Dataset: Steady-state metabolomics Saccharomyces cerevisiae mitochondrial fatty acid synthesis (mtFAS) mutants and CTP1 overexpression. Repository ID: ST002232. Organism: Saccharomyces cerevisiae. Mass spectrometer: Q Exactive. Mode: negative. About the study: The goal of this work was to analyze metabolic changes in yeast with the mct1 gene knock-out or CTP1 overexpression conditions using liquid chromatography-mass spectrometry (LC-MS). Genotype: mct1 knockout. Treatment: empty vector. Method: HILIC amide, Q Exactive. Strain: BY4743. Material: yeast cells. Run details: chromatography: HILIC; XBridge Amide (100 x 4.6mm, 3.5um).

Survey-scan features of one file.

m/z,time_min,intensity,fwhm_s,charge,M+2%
143.035,8.22,2.8e7,2,1,-
87.009,8.22,2.0e7,2,1,5
130.088,8.22,4.1e8,1,1,-
383.059,8.22,7.8e7,2,1,7
148.044,8.22,4.9e7,1,1,4
180.067,8.22,3.7e7,1,1,-
202.109,8.22,1.2e8,1,1,1
89.025,8.22,1.1e8,1,1,2
292.140,8.22,1.0e8,1,1,2
179.056,8.22,7.3e7,1,1,-
71.014,8.22,6.5e7,1,1,-
119.035,8.22,3.8e7,1,1,2
310.097,8.22,2.8e7,1,1,4
85.030,8.22,2.7e7,2,1,-
220.065,8.22,2.6e7,2,1,10
113.025,8.27,1.1e8,1,1,-
89.025,8.27,1.0e8,1,-,-
85.030,8.27,3.9e7,1,-,-
143.035,8.27,3.6e7,1,1,-
87.009,8.27,2.6e7,1,-,-
130.088,8.28,4.4e8,1,1,-
148.044,8.28,1.2e8,1,-,-
202.109,8.28,7.0e7,2,1,-
292.140,8.28,5.8e7,1,-,-
220.065,8.28,5.4e7,1,1,5
180.067,8.28,5.2e7,1,1,-
310.097,8.28,4.7e7,1,1,5
241.012,8.28,3.2e7,2,1,-
383.059,8.28,2.1e7,1,-,-
164.072,8.28,2.2e7,1,1,-
71.014,8.29,5.8e7,1,1,-
89.025,8.30,1.6e8,1,1,2
179.056,8.30,1.1e8,1,1,1
113.025,8.30,1.1e8,1,1,-
101.025,8.30,9.8e7,2,-,-
71.014,8.30,9.6e7,1,1,-
202.109,8.30,8.2e7,1,-,-
292.140,8.30,6.9e7,1,-,-
119.035,8.30,5.3e7,1,1,2
85.030,8.30,4.0e7,2,-,-
143.035,8.30,3.9e7,1,-,-
215.033,8.30,3.4e7,1,-,-
193.035,8.30,2.8e7,1,1,-
130.088,8.32,4.5e8,1,1,-
148.044,8.32,1.3e8,1,-,-
202.108,8.32,1.2e8,1,-,-
89.025,8.32,1.1e8,1,1,-
101.025,8.32,1.1e8,1,1,-
113.025,8.32,8.9e7,1,1,1
292.140,8.32,8.6e7,1,-,-
179.056,8.32,7.8e7,1,1,-
71.014,8.32,7.7e7,1,1,-
215.033,8.32,6.4e7,1,-,-
220.065,8.32,6.1e7,1,1,6
310.096,8.32,4.7e7,2,-,-
116.929,8.32,4.3e7,1,-,-
119.035,8.32,3.2e7,1,1,-
143.035,8.32,3.1e7,1,-,-
85.030,8.32,3.0e7,1,-,-
217.030,8.32,2.2e7,1,-,-
130.088,8.34,3.3e8,1,1,-
101.025,8.34,1.6e8,1,1,-
113.025,8.34,1.4e8,1,1,-
89.025,8.34,1.3e8,2,1,-
71.014,8.34,1.1e8,1,1,-
215.033,8.34,5.0e7,1,-,-
143.035,8.34,5.0e7,1,1,-
85.030,8.34,4.8e7,1,1,-
87.009,8.34,3.5e7,1,-,-
114.056,8.34,3.5e7,1,1,-
193.035,8.34,3.5e7,1,-,-
130.088,8.36,5.0e8,1,1,-
148.044,8.36,1.1e8,1,-,-
180.067,8.36,1.0e8,1,1,-
116.929,8.36,3.8e7,1,-,-
164.072,8.36,3.5e7,1,1,-
335.092,8.36,3.3e7,2,-,-
130.088,8.38,2.8e8,1,1,-
180.067,8.38,1.2e8,1,1,-
148.044,8.38,5.9e7,2,-,-
116.929,8.38,2.3e7,2,-,-
164.072,8.38,2.3e7,1,-,-
335.092,8.38,2.2e7,2,-,-
71.014,8.39,1.1e8,1,-,-
292.140,8.39,4.4e7,2,-,-
215.033,8.39,4.2e7,1,-,-
113.025,8.42,1.8e8,2,1,1
101.025,8.42,1.6e8,2,1,1
71.014,8.42,1.4e8,2,1,-
85.030,8.42,6.4e7,1,1,-
143.035,8.42,6.1e7,2,1,-
87.009,8.42,4.4e7,2,-,-
131.035,8.42,3.5e7,4,-,-
193.035,8.42,3.0e7,2,1,-
95.014,8.42,2.4e7,2,1,-
89.025,8.43,2.1e8,2,1,1
179.056,8.43,1.3e8,2,1,1
119.035,8.43,6.3e7,2,1,-
114.056,8.43,5.7e7,2,1,-
215.033,8.44,5.7e7,2,1,36
148.044,8.44,5.4e7,1,-,-
116.929,8.44,3.8e7,1,-,-
130.088,8.45,3.3e8,1,1,-
180.067,8.45,2.7e8,1,1,-
148.044,8.45,6.0e7,1,-,-
164.072,8.45,3.3e7,1,1,-
89.025,8.46,7.3e7,2,-,-
130.088,8.47,3.1e8,2,1,-
164.072,8.47,3.6e7,1,-,-
180.067,8.48,3.1e8,1,1,-
89.025,8.48,2.2e8,2,-,-
215.033,8.48,3.1e7,1,-,-
71.014,8.49,6.6e7,1,-,-
113.025,8.51,1.6e8,2,-,-
179.056,8.51,1.5e8,2,1,1
119.035,8.51,7.4e7,2,-,-
85.030,8.51,6.0e7,1,1,-
87.009,8.51,3.8e7,3,-,-
131.035,8.51,3.5e7,3,-,-
215.033,8.51,3.1e7,1,-,-
193.035,8.51,3.0e7,1,1,-
95.014,8.51,2.3e7,2,-,-
180.067,8.51,1.5e8,3,1,-
195.051,8.51,3.8e7,2,1,-
342.119,8.51,3.3e7,3,1,3
130.088,8.52,1.5e8,1,1,-
71.014,8.52,7.9e7,2,-,-
215.033,8.52,6.0e7,1,-,-
116.072,8.52,4.4e7,1,-,-
202.108,8.52,4.1e7,2,1,-
116.929,8.52,3.6e7,2,-,-
229.048,8.52,3.3e7,3,1,-
292.140,8.52,3.1e7,3,-,-
148.044,8.52,2.9e7,3,-,-
367.105,8.53,2.6e7,2,-,-
116.072,8.54,6.3e7,1,1,-
71.014,8.55,6.5e7,1,-,-
130.088,8.58,9.1e7,1,1,-
116.072,8.58,8.3e7,1,1,-
180.067,8.58,7.3e7,1,-,-
130.088,8.59,8.6e7,1,1,-
195.051,8.59,3.7e7,2,1,-
87.009,8.60,3.6e7,4,-,-
89.025,8.63,2.1e8,2,-,-
71.014,8.63,1.4e8,1,1,1
85.030,8.63,7.1e7,2,-,-
87.009,8.63,4.3e7,2,-,-
95.014,8.63,2.6e7,2,-,-
130.088,8.64,9.1e7,2,1,-
195.051,8.64,4.0e7,2,1,1
180.067,8.64,4.0e7,2,-,-
116.072,8.65,4.1e8,2,-,-
215.033,8.65,4.5e7,2,-,-
202.109,8.65,2.5e7,2,-,-
116.929,8.65,2.2e7,2,-,-
85.030,8.65,2.4e7,2,-,-
89.026,8.66,8.8e7,2,1,2
71.014,8.66,5.9e7,1,-,-
73.029,8.66,2.1e7,8,-,-
119.035,8.66,6.5e7,4,1,-
131.035,8.66,4.0e7,18,1,-
87.009,8.66,3.8e7,3,-,-
95.014,8.66,2.3e7,2,-,-
71.014,8.68,1.3e8,2,-,-
278.124,8.69,1.3e8,3,-,-
130.088,8.69,7.8e7,1,1,-
180.067,8.69,3.3e7,3,1,-
202.109,8.69,2.8e7,3,-,-
292.140,8.69,2.4e7,3,1,-
367.105,8.69,2.3e7,2,-,-
116.072,8.70,4.5e8,1,-,-
101.025,8.70,1.6e8,1,1,1
89.025,8.70,1.5e8,1,1,-
188.093,8.70,1.5e8,3,1,-
113.025,8.70,1.2e8,1,1,-
179.056,8.70,1.1e8,1,-,-
71.014,8.70,9.7e7,2,-,-
143.035,8.70,4.0e7,2,1,-
215.033,8.70,3.8e7,1,-,-
193.035,8.70,3.3e7,4,-,-
145.014,8.70,2.7e7,2,1,-
116.929,8.70,2.5e7,2,-,-
161.046,8.72,1.8e8,27,1,1
116.072,8.74,4.8e8,1,-,-
71.014,8.74,1.1e8,1,-,-
130.088,8.74,1.0e8,1,1,-
215.033,8.74,6.1e7,1,-,-
116.929,8.74,3.6e7,2,-,-
193.035,8.74,3.1e7,2,-,-
145.014,8.74,2.6e7,1,-,-
116.072,8.76,1.7e8,1,-,-
130.088,8.76,5.4e7,1,-,-
116.072,8.79,2.6e8,1,-,-
71.014,8.79,9.3e7,1,-,-
130.088,8.79,6.3e7,1,1,-
215.033,8.79,3.9e7,1,1,32
87.009,8.79,3.2e7,1,-,-
193.035,8.79,2.6e7,1,-,-
116.929,8.79,2.0e7,1,-,-
116.072,8.82,1.4e8,1,-,-
130.088,8.82,6.1e7,1,-,-
278.124,8.82,2.2e7,2,-,-
180.067,8.82,2.1e7,2,-,-
71.014,8.83,6.1e7,2,-,-
116.072,8.83,2.1e8,1,1,-
130.088,8.83,8.7e7,1,1,-
116.929,8.83,3.0e7,1,-,-
71.014,8.84,5.4e7,1,-,-
89.025,8.86,8.2e7,9,-,-
71.014,8.86,6.2e7,1,1,-
131.035,8.86,3.6e7,12,-,-
87.009,8.86,2.2e7,6,-,-
116.072,8.87,1.8e8,1,1,-
130.088,8.87,9.2e7,1,1,-
116.929,8.87,3.8e7,1,-,-
188.093,8.87,3.1e7,1,-,-
116.072,8.89,1.1e8,1,-,-
130.088,8.89,6.2e7,1,1,-
116.929,8.89,3.0e7,1,-,-
116.072,8.91,6.6e7,1,-,-
101.025,8.91,6.4e7,3,-,-
130.088,8.91,3.3e7,1,-,-
215.033,8.91,2.8e7,1,-,-
116.929,8.91,2.4e7,1,-,-
71.014,8.95,4.3e7,2,-,-
116.072,8.95,2.7e7,1,-,-
85.030,8.98,2.7e7,2,-,-
89.025,9.01,5.8e7,6,-,-
117.020,9.01,5.1e7,1,1,-
116.072,9.01,3.4e7,1,-,-
73.029,9.01,2.2e7,1,1,-
116.929,9.02,3.9e7,1,-,-
130.088,9.02,3.9e7,1,-,-
200.057,9.02,2.2e7,3,1,-
117.020,9.04,4.9e7,2,-,-
290.088,9.05,4.7e7,1,1,-
116.072,9.05,4.1e7,1,1,-
130.088,9.05,3.6e7,1,1,-
116.929,9.05,3.5e7,1,-,-
334.070,9.05,3.0e7,1,1,31
200.057,9.05,2.4e7,1,1,-
73.029,9.05,2.2e7,1,-,-
73.030,9.09,2.0e7,2,-,-
89.025,9.10,4.8e7,6,-,-
117.020,9.10,8.8e7,1,1,1
73.029,9.10,3.1e7,1,1,-
116.072,9.10,2.1e7,1,1,-
290.088,9.11,4.5e7,2,1,2
334.070,9.11,3.1e7,1,1,29
130.088,9.11,2.2e7,2,1,-
71.014,9.15,2.0e7,2,-,-
117.020,9.15,3.1e7,1,1,-
89.025,9.19,3.3e7,4,-,-
117.020,9.19,2.3e7,1,1,6
290.088,9.20,2.6e7,3,-,-
117.020,9.21,2.2e7,1,-,-
117.020,9.24,3.5e7,1,1,4
71.014,9.24,2.6e7,4,-,-
89.025,9.25,3.7e7,5,-,-
71.014,9.25,2.6e7,2,-,-
117.020,9.31,5.7e7,1,1,2
117.020,9.33,3.7e7,1,-,-
117.020,9.35,2.9e7,1,1,-
117.020,9.41,5.7e7,2,1,-
73.029,9.41,2.1e7,2,1,-
101.025,9.44,2.2e7,1,-,-
71.014,9.44,2.1e7,2,-,-
117.020,9.45,6.5e7,1,1,-
73.029,9.45,2.6e7,1,1,-
117.020,9.48,8.9e7,1,1,-
73.029,9.48,2.6e7,1,1,-
73.029,9.51,2.1e7,1,1,-
117.020,9.51,5.4e7,1,1,-
117.020,9.54,4.7e7,1,1,-
117.020,9.57,6.4e7,1,1,2
195.051,9.57,2.1e7,2,-,-
73.029,9.57,2.1e7,1,1,-
195.051,9.61,3.4e7,2,1,1
117.020,9.62,8.4e7,1,1,-
73.029,9.62,2.7e7,1,1,-
187.109,9.63,3.0e7,1,1,-
178.051,9.63,2.2e7,1,-,-
117.020,9.65,4.4e7,1,1,2
187.109,9.66,4.2e7,1,-,-
178.051,9.66,3.1e7,1,-,-
187.109,9.69,4.8e7,1,1,-
178.051,9.69,3.9e7,1,-,-
117.020,9.70,2.9e7,2,-,-
117.020,9.72,3.9e7,1,1,-
195.051,9.73,2.7e7,2,1,-
178.051,9.76,6.4e7,1,-,-
187.109,9.76,3.8e7,1,-,-
195.051,9.80,5.4e7,1,1,-
334.070,9.80,4.9e7,1,1,33
361.089,9.80,3.1e7,2,1,4
398.018,9.80,2.4e7,2,1,-
118.051,9.82,3.3e7,1,-,-
117.020,9.82,3.1e7,1,1,-
178.051,9.84,3.4e7,1,-,-
178.051,9.86,3.9e7,1,-,-
195.051,9.86,3.6e7,2,1,-
334.070,9.86,3.2e7,2,1,34
361.089,9.86,2.5e7,2,1,-
178.051,9.89,3.4e7,2,-,-
118.051,9.90,8.0e7,2,1,2
195.051,9.94,3.3e7,1,-,-
361.089,9.94,2.3e7,2,-,-
118.051,9.96,1.3e8,1,1,2
74.025,9.96,2.0e7,1,-,-
74.025,9.99,2.6e7,1,-,-
118.051,10.00,8.4e7,1,1,3
118.051,10.04,2.3e8,1,1,-
118.051,10.07,1.9e8,1,1,-
74.025,10.07,2.6e7,1,-,-
280.104,10.07,2.3e7,2,1,2
280.104,10.13,2.9e7,2,-,-
118.051,10.18,1.3e8,3,1,-
280.104,10.18,2.8e7,2,1,2
118.051,10.25,5.4e7,1,1,2
118.051,10.34,6.1e7,8,1,-
280.104,10.35,2.2e7,9,1,-
74.025,10.52,2.4e7,6,-,-
133.015,10.52,1.3e8,29,-,-
115.004,10.52,4.4e7,28,1,-
280.104,10.78,2.3e7,21,-,-
127.052,10.88,2.5e7,15,-,-
145.062,10.93,1.2e8,16,1,1
129.039,10.94,2.1e7,3,-,-
306.076,10.99,1.2e8,9,1,5
146.046,10.99,1.0e9,14,1,1
102.056,10.99,1.7e8,14,-,-
128.036,11.00,3.8e8,15,1,-
131.047,11.09,3.5e7,17,-,-
104.036,11.10,3.3e7,7,-,-
132.034,11.10,3.8e7,6,-,-
102.056,11.13,4.6e7,4,-,-
344.017,11.15,2.2e7,12,-,-
321.985,11.20,2.4e7,8,-,-
115.004,11.20,7.5e7,17,-,-
114.020,11.20,2.8e7,18,-,-
132.031,11.22,9.8e8,17,1,1
132.033,11.28,5.8e7,3,-,-
175.036,11.29,2.0e8,11,-,-
132.034,11.35,2.4e7,9,-,-
308.099,11.42,5.9e7,10,-,-
154.062,11.50,2.2e8,6,1,1
130.932,11.55,2.3e7,5,1,40
114.937,11.58,4.5e7,10,1,46
156.991,11.70,6.1e7,12,1,7
142.975,11.72,3.3e7,13,-,-
330.870,11.81,2.1e7,16,-,-
147.068,11.82,9.5e7,5,1,-
263.097,11.82,3.2e8,5,1,5
233.087,11.82,2.1e8,5,1,5
179.056,11.82,2.8e7,13,1,-
96.960,11.86,3.5e8,4,-,-
132.031,11.86,6.0e7,3,1,1
133.015,11.88,2.1e7,3,1,-
174.938,11.89,5.0e7,3,-,-
96.961,11.92,1.0e9,2,-,-
98.956,11.94,4.2e7,1,-,-
96.960,11.96,1.1e9,3,-,-
308.795,11.98,6.0e7,22,-,-
96.960,12.05,1.3e9,6,-,-
96.961,12.07,1.4e9,1,-,-
406.762,12.09,3.7e7,18,-,-
444.718,12.10,3.1e7,20,-,-
96.960,12.11,1.5e9,1,-,-
542.686,12.11,2.6e7,17,1,47
96.960,12.13,1.8e9,3,-,-
640.653,12.17,3.9e7,13,1,49
232.883,12.18,2.8e8,19,1,10
504.730,12.18,6.3e7,11,1,37
368.806,12.18,4.3e7,10,1,-
96.960,12.19,2.1e9,3,-,-
96.960,12.22,2.2e9,2,-,-
96.960,12.23,2.2e9,1,-,-
444.023,12.26,3.5e7,8,-,-
194.928,12.27,2.2e8,12,-,-
606.075,12.27,3.4e7,6,-,-
196.923,12.27,2.0e7,11,-,-
98.956,12.27,8.5e7,21,-,-
346.056,12.28,3.0e7,13,-,-
96.960,12.28,2.3e9,5,-,-
96.963,12.31,9.4e7,1,-,-
420.996,12.32,3.6e7,3,1,4
216.909,12.33,8.6e7,5,-,-
323.028,12.33,2.2e7,6,1,-
565.048,12.35,8.3e7,5,-,-
96.960,12.36,8.0e8,3,-,-
78.959,12.36,5.8e7,2,-,-
96.960,12.41,4.4e8,3,-,-
760.079,12.44,3.4e7,5,1,7
176.936,12.44,6.0e7,8,-,-
194.947,12.44,2.2e7,8,-,-
540.054,12.45,6.7e7,5,1,4
96.961,12.45,2.6e8,1,-,-
78.959,12.46,1.3e8,9,-,-
216.928,12.47,2.6e7,9,-,-
198.918,12.47,2.4e7,9,-,-
